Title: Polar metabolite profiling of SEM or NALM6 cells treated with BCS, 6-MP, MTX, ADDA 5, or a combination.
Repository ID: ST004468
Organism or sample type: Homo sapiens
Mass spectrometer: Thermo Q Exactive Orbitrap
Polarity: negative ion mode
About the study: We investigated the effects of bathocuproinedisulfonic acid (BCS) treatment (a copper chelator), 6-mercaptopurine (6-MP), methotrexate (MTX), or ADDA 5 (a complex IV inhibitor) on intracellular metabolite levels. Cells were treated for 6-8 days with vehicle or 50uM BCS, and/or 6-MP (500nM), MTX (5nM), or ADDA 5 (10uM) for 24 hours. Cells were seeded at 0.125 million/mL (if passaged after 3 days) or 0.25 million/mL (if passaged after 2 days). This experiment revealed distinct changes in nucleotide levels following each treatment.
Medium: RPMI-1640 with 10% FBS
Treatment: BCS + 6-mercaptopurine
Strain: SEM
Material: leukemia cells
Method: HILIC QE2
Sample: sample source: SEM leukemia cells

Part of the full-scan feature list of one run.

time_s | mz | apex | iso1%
218 | 427.171 | 6.5e5 | -
218 | 396.997 | 6.5e5 | -
218 | 261.996 | 4.9e5 | -
218 | 426.696 | 3.8e5 | -
218 | 414.938 | 2.4e5 | -
218 | 95.014 | 2.3e5 | -
218 | 268.046 | 2.2e5 | -
218 | 108.996 | 2.1e5 | -
221 | 245.972 | 1.5e6 | -
221 | 212.076 | 9.6e5 | -
221 | 185.988 | 3.3e5 | -
221 | 307.004 | 3.0e5 | -
221 | 144.058 | 2.8e5 | -
221 | 192.031 | 2.6e5 | -
221 | 201.982 | 2.2e5 | -
221 | 149.037 | 2.1e5 | -
222 | 152.973 | 2.4e6 | -
222 | 167.990 | 2.3e6 | -
222 | 151.982 | 1.5e6 | -
222 | 258.089 | 8.4e5 | -
222 | 155.964 | 6.9e5 | -
222 | 395.171 | 6.1e5 | -
222 | 823.915 | 6.0e5 | -
222 | 168.967 | 5.1e5 | -
222 | 257.868 | 4.9e5 | -
222 | 641.945 | 4.1e5 | -
222 | 141.956 | 4.0e5 | -
222 | 259.030 | 3.7e5 | -
222 | 242.177 | 3.2e5 | -
222 | 293.175 | 2.8e5 | -
222 | 186.079 | 2.7e5 | -
222 | 323.983 | 2.4e5 | -
222 | 127.969 | 2.2e5 | -
222 | 199.949 | 2.1e5 | -
224 | 99.009 | 1.8e6 | -
224 | 106.997 | 1.2e6 | -
224 | 222.982 | 9.2e5 | -
224 | 123.988 | 8.4e5 | -
224 | 277.996 | 6.6e5 | -
224 | 394.931 | 4.7e5 | -
224 | 152.986 | 3.6e5 | -
224 | 395.007 | 3.3e5 | -
224 | 143.109 | 2.5e5 | -
224 | 219.176 | 2.0e5 | -
225 | 257.955 | 2.4e5 | -
227 | 155.968 | 2.7e6 | -
227 | 154.982 | 1.6e6 | -
227 | 335.016 | 1.3e6 | -
227 | 123.016 | 1.2e6 | -
227 | 364.991 | 1.1e6 | -
227 | 168.014 | 9.4e5 | -
227 | 154.016 | 8.4e5 | -
227 | 200.957 | 7.4e5 | -
227 | 274.000 | 7.4e5 | -
227 | 188.985 | 7.0e5 | -
227 | 139.024 | 6.8e5 | -
227 | 161.037 | 6.0e5 | -
227 | 122.026 | 5.7e5 | -
227 | 205.975 | 4.9e5 | -
227 | 243.985 | 4.4e5 | -
227 | 200.998 | 2.8e5 | -
228 | 257.873 | 1.5e6 | -
228 | 214.988 | 7.8e5 | -
228 | 202.988 | 6.6e5 | -
228 | 395.177 | 6.5e5 | -
228 | 206.991 | 6.1e5 | -
228 | 201.022 | 4.4e5 | -
228 | 366.970 | 4.3e5 | -
228 | 231.955 | 3.8e5 | -
228 | 207.983 | 3.6e5 | -
228 | 200.014 | 3.5e5 | -
228 | 230.963 | 3.4e5 | -
228 | 189.980 | 2.9e5 | -
229 | 127.005 | 4.4e5 | -
231 | 94.996 | 1.8e6 | -
231 | 153.068 | 9.9e5 | -
231 | 185.961 | 9.6e5 | -
231 | 105.020 | 5.6e5 | -
231 | 275.987 | 4.6e5 | -
231 | 130.024 | 2.9e5 | -
232 | 262.988 | 2.6e6 | -
232 | 395.007 | 1.9e6 | -
232 | 398.967 | 1.7e6 | -
232 | 307.000 | 1.7e6 | -
232 | 153.989 | 1.3e6 | -
232 | 430.928 | 1.2e6 | -
232 | 394.915 | 1.2e6 | -
232 | 243.990 | 1.0e6 | -
232 | 277.996 | 1.0e6 | -
232 | 306.846 | 7.7e5 | -
232 | 156.002 | 7.5e5 | -
232 | 383.950 | 6.5e5 | -
232 | 187.961 | 5.8e5 | -
232 | 92.025 | 5.5e5 | -
232 | 113.962 | 5.4e5 | -
232 | 230.995 | 5.1e5 | -
232 | 229.954 | 4.7e5 | -
232 | 98.992 | 4.1e5 | -
232 | 233.977 | 3.2e5 | -
233 | 261.958 | 1.1e6 | -
234 | 106.997 | 2.0e6 | -
234 | 258.095 | 1.5e6 | -
234 | 257.951 | 7.8e5 | -
234 | 259.965 | 4.6e5 | -
234 | 290.957 | 4.6e5 | -
234 | 84.975 | 4.4e5 | -
234 | 245.039 | 3.4e5 | -
234 | 229.894 | 2.8e5 | -
235 | 257.955 | 8.2e5 | -
235 | 258.012 | 5.3e5 | -
235 | 395.758 | 2.3e5 | -
235 | 136.005 | 2.2e6 | -
235 | 128.965 | 1.6e6 | -
235 | 94.981 | 1.6e6 | -
235 | 155.977 | 1.3e6 | -
235 | 230.947 | 9.0e5 | -
235 | 145.053 | 8.6e5 | -
235 | 258.028 | 5.4e5 | -
235 | 117.021 | 5.4e5 | -
235 | 257.939 | 5.2e5 | -
235 | 167.995 | 5.1e5 | -
235 | 384.943 | 4.3e5 | -
235 | 259.866 | 3.1e5 | -
235 | 293.953 | 2.5e5 | -
236 | 259.964 | 6.5e5 | -
237 | 114.970 | 1.8e6 | -
237 | 123.058 | 1.6e6 | -
237 | 122.037 | 1.5e6 | -
237 | 200.975 | 1.5e6 | -
237 | 153.008 | 1.2e6 | -
237 | 107.037 | 1.2e6 | -
237 | 95.025 | 1.1e6 | -
237 | 125.037 | 1.1e6 | -
237 | 92.014 | 9.9e5 | -
237 | 110.037 | 8.1e5 | -
237 | 156.967 | 8.0e5 | -
237 | 126.987 | 7.8e5 | -
237 | 197.481 | 7.1e5 | -
237 | 168.967 | 6.8e5 | -
237 | 199.991 | 6.8e5 | -
237 | 122.026 | 6.8e5 | -
237 | 147.016 | 5.9e5 | -
237 | 82.041 | 5.5e5 | -
237 | 133.053 | 5.4e5 | -
237 | 140.052 | 5.0e5 | -
237 | 108.996 | 4.8e5 | -
237 | 307.125 | 4.5e5 | -
237 | 194.012 | 4.4e5 | -
237 | 109.989 | 4.2e5 | -
237 | 155.990 | 4.2e5 | -
237 | 95.014 | 3.9e5 | -
238 | 108.977 | 5.9e5 | -
238 | 212.076 | 5.3e5 | -
238 | 258.016 | 4.5e5 | -
239 | 259.971 | 1.4e6 | -
240 | 257.876 | 1.9e6 | -
240 | 200.984 | 9.7e5 | -
240 | 272.002 | 4.3e5 | -
241 | 307.128 | 9.5e5 | -
241 | 255.234 | 7.6e5 | -
241 | 475.002 | 5.7e5 | -
241 | 395.172 | 2.0e6 | -
241 | 364.991 | 2.0e6 | -
241 | 277.944 | 2.0e6 | -
241 | 200.957 | 8.7e5 | -
241 | 642.948 | 8.5e5 | -
241 | 288.974 | 7.9e5 | -
241 | 258.024 | 7.9e5 | -
242 | 395.008 | 9.1e5 | -
242 | 257.944 | 7.0e5 | -
242 | 382.947 | 2.6e6 | -
242 | 170.959 | 2.2e6 | -
242 | 321.985 | 2.2e6 | -
242 | 215.988 | 1.9e6 | -
242 | 230.995 | 1.8e6 | -
242 | 394.923 | 1.6e6 | -
242 | 138.993 | 1.6e6 | -
242 | 395.180 | 1.5e6 | -
242 | 306.842 | 1.5e6 | -
242 | 152.973 | 1.4e6 | -
242 | 139.965 | 1.2e6 | -
242 | 108.004 | 1.2e6 | -
242 | 310.977 | 1.1e6 | -
242 | 395.015 | 1.0e6 | -
242 | 138.944 | 1.0e6 | -
242 | 227.011 | 8.8e5 | -
242 | 244.007 | 6.3e5 | -
242 | 246.969 | 6.2e5 | -
244 | 258.095 | 2.4e6 | -
244 | 198.015 | 1.2e6 | -
245 | 335.017 | 2.4e6 | -
245 | 262.983 | 1.7e6 | -
245 | 120.058 | 1.6e6 | -
245 | 173.008 | 1.5e6 | -
245 | 229.016 | 1.2e6 | -
245 | 139.995 | 1.2e6 | -
245 | 367.007 | 1.1e6 | -
245 | 229.999 | 9.3e5 | -
245 | 80.980 | 5.4e5 | -
246 | 394.762 | 1.3e6 | -
246 | 306.847 | 5.2e5 | -
247 | 167.006 | 2.7e6 | -
247 | 92.014 | 7.4e5 | -
248 | 91.030 | 2.5e6 | -
248 | 380.986 | 1.4e6 | -
248 | 307.128 | 9.0e5 | -
250 | 154.995 | 1.1e6 | -
250 | 126.987 | 1.0e6 | -
250 | 259.963 | 9.1e5 | -
250 | 286.971 | 8.2e5 | -
251 | 259.966 | 1.7e6 | -
251 | 261.220 | 6.1e5 | -
251 | 274.000 | 2.8e6 | -
251 | 277.944 | 1.9e6 | -
251 | 123.016 | 1.6e6 | -
251 | 138.944 | 1.1e6 | -
251 | 306.843 | 1.1e6 | -
251 | 200.957 | 9.3e5 | -
251 | 626.955 | 7.5e5 | -
253 | 261.990 | 9.4e5 | -
253 | 176.018 | 7.9e5 | -
253 | 288.974 | 7.3e5 | -
254 | 258.874 | 6.9e5 | -
254 | 138.970 | 2.4e6 | -
255 | 154.998 | 2.9e6 | -
255 | 83.025 | 2.3e6 | -
255 | 173.008 | 2.0e6 | -
255 | 310.977 | 1.9e6 | -
255 | 233.977 | 1.7e6 | -
255 | 80.965 | 1.5e6 | -
255 | 76.748 | 1.4e6 | -
255 | 242.005 | 1.3e6 | -
255 | 153.947 | 8.7e5 | -
255 | 310.986 | 6.4e5 | -
255 | 255.234 | 6.2e5 | -
257 | 475.003 | 2.5e6 | -
257 | 233.987 | 8.3e5 | -
257 | 257.955 | 2.7e6 | -
257 | 167.006 | 2.1e6 | -
257 | 215.988 | 1.6e6 | -
257 | 139.030 | 1.1e6 | -
257 | 230.976 | 9.3e5 | -
257 | 260.096 | 8.6e5 | -
258 | 229.999 | 1.6e6 | -
258 | 202.014 | 1.2e6 | -
258 | 140.992 | 1.1e6 | -
258 | 260.089 | 9.2e5 | -
258 | 227.011 | 6.7e5 | -
260 | 307.128 | 1.9e6 | -
260 | 154.049 | 1.5e6 | -
260 | 156.997 | 1.2e6 | -
260 | 306.847 | 1.2e6 | -
260 | 136.005 | 1.0e6 | -
260 | 259.875 | 6.1e5 | -
261 | 261.220 | 8.2e5 | -
261 | 138.993 | 2.2e6 | -
261 | 154.995 | 1.7e6 | -
261 | 151.995 | 1.5e6 | -
261 | 258.028 | 1.2e6 | -
261 | 263.972 | 1.2e6 | -
261 | 259.095 | 1.0e6 | -
263 | 229.016 | 2.2e6 | -
263 | 155.977 | 1.7e6 | -
263 | 138.943 | 1.6e6 | -
263 | 302.014 | 7.0e5 | -
265 | 395.179 | 1.7e6 | -
266 | 258.875 | 1.1e6 | -
267 | 261.974 | 2.5e6 | -
268 | 259.966 | 1.5e6 | -
268 | 275.013 | 1.5e6 | -
268 | 229.998 | 1.5e6 | -
268 | 259.963 | 1.3e6 | -
268 | 140.052 | 1.1e6 | -
268 | 263.972 | 1.1e6 | -
268 | 205.983 | 7.7e5 | -
270 | 395.762 | 5.9e5 | -
270 | 215.988 | 2.3e6 | -
270 | 183.972 | 1.9e6 | -
270 | 258.012 | 1.8e6 | -
270 | 259.871 | 1.2e6 | -
270 | 146.008 | 1.1e6 | -
270 | 230.080 | 9.2e5 | -
270 | 255.233 | 8.0e5 | -
271 | 154.005 | 2.9e6 | -
271 | 164.019 | 2.7e6 | -
271 | 395.008 | 2.6e6 | -
271 | 307.128 | 2.5e6 | -
271 | 139.024 | 2.3e6 | -
271 | 230.995 | 2.2e6 | -
271 | 321.985 | 2.2e6 | -
271 | 170.959 | 1.8e6 | -
271 | 154.049 | 1.8e6 | -
271 | 108.005 | 1.7e6 | -
271 | 156.997 | 1.7e6 | -
271 | 242.005 | 1.7e6 | -
271 | 202.014 | 1.5e6 | -
271 | 76.748 | 1.5e6 | -
271 | 218.991 | 1.4e6 | -
271 | 156.002 | 1.3e6 | -
271 | 293.968 | 1.3e6 | -
271 | 78.906 | 1.2e6 | -
271 | 244.007 | 1.0e6 | -
271 | 310.986 | 9.7e5 | -
273 | 394.924 | 1.4e6 | -
273 | 306.844 | 1.2e6 | -
273 | 261.221 | 1.2e6 | -
273 | 306.971 | 2.6e6 | -
273 | 200.984 | 1.7e6 | -
273 | 217.983 | 1.5e6 | -
273 | 176.019 | 1.5e6 | -
273 | 201.997 | 1.1e6 | -
274 | 257.951 | 2.2e6 | -
274 | 184.024 | 2.5e6 | -
274 | 261.990 | 1.9e6 | -
274 | 155.968 | 1.4e6 | -
274 | 147.016 | 1.3e6 | -
274 | 261.958 | 6.0e5 | -
276 | 230.009 | 1.1e6 | -
276 | 255.234 | 8.3e5 | -
277 | 202.996 | 1.3e6 | -
277 | 286.971 | 1.1e6 | -
277 | 204.999 | 9.0e5 | -
279 | 227.011 | 1.2e6 | -
279 | 289.983 | 1.1e6 | -
280 | 202.014 | 1.4e6 | -
280 | 246.969 | 1.0e6 | -
281 | 259.093 | 1.2e6 | -
282 | 475.003 | 2.8e6 | -
282 | 189.980 | 2.4e6 | -
282 | 260.094 | 1.2e6 | -
282 | 309.993 | 1.1e6 | -
282 | 197.481 | 1.1e6 | -
282 | 258.031 | 1.1e6 | -
282 | 154.048 | 9.2e5 | -
283 | 262.983 | 2.2e6 | -
283 | 335.016 | 1.9e6 | -
283 | 395.008 | 1.8e6 | -
283 | 410.960 | 1.3e6 | -
283 | 129.021 | 2.6e6 | -
283 | 153.990 | 2.0e6 | -
283 | 82.996 | 1.9e6 | -
283 | 146.008 | 1.6e6 | -
283 | 151.995 | 1.4e6 | -
283 | 167.989 | 1.2e6 | -
283 | 286.972 | 1.0e6 | -
284 | 138.993 | 2.8e6 | -
284 | 306.842 | 2.0e6 | -
284 | 218.991 | 1.7e6 | -
284 | 138.943 | 1.7e6 | -
284 | 155.977 | 1.6e6 | -
284 | 208.974 | 1.3e6 | -
284 | 259.960 | 8.5e5 | -
286 | 156.960 | 1.1e6 | -
287 | 242.005 | 1.6e6 | -
287 | 259.966 | 1.6e6 | -
287 | 167.006 | 1.3e6 | -
287 | 178.988 | 1.3e6 | -
287 | 260.096 | 1.0e6 | -
289 | 153.989 | 1.4e6 | -
289 | 140.992 | 1.4e6 | -
289 | 259.963 | 1.4e6 | -
290 | 307.130 | 2.1e6 | -
290 | 321.985 | 2.0e6 | -
290 | 492.932 | 1.7e6 | -
290 | 259.095 | 1.1e6 | -
290 | 236.969 | 9.1e5 | -
291 | 259.998 | 7.4e5 | -
292 | 258.025 | 1.4e6 | -
293 | 475.002 | 2.3e6 | -
293 | 247.977 | 2.0e6 | -
293 | 306.843 | 1.6e6 | -
293 | 164.019 | 1.6e6 | -
293 | 246.969 | 1.5e6 | -
293 | 261.990 | 1.5e6 | -
293 | 259.874 | 9.4e5 | -
295 | 229.016 | 2.6e6 | -
295 | 87.996 | 2.4e6 | -
295 | 262.982 | 2.2e6 | -
295 | 257.951 | 1.9e6 | -
295 | 263.972 | 1.3e6 | -
296 | 394.923 | 2.2e6 | -
296 | 395.015 | 1.6e6 | -
296 | 259.998 | 1.0e6 | -
296 | 275.013 | 9.5e5 | -
296 | 289.983 | 6.0e5 | -
296 | 139.031 | 1.7e6 | -
297 | 410.960 | 1.2e6 | -
297 | 228.009 | 1.9e6 | -
297 | 307.129 | 1.9e6 | -
297 | 309.993 | 1.2e6 | -
299 | 258.020 | 1.0e6 | -
299 | 258.186 | 6.2e5 | -
299 | 394.751 | 2.2e6 | -
299 | 198.015 | 2.2e6 | -
299 | 147.016 | 2.0e6 | -
299 | 257.937 | 1.9e6 | -
299 | 176.019 | 1.7e6 | -
299 | 258.033 | 1.4e6 | -
299 | 259.870 | 1.0e6 | -
300 | 155.977 | 2.1e6 | -
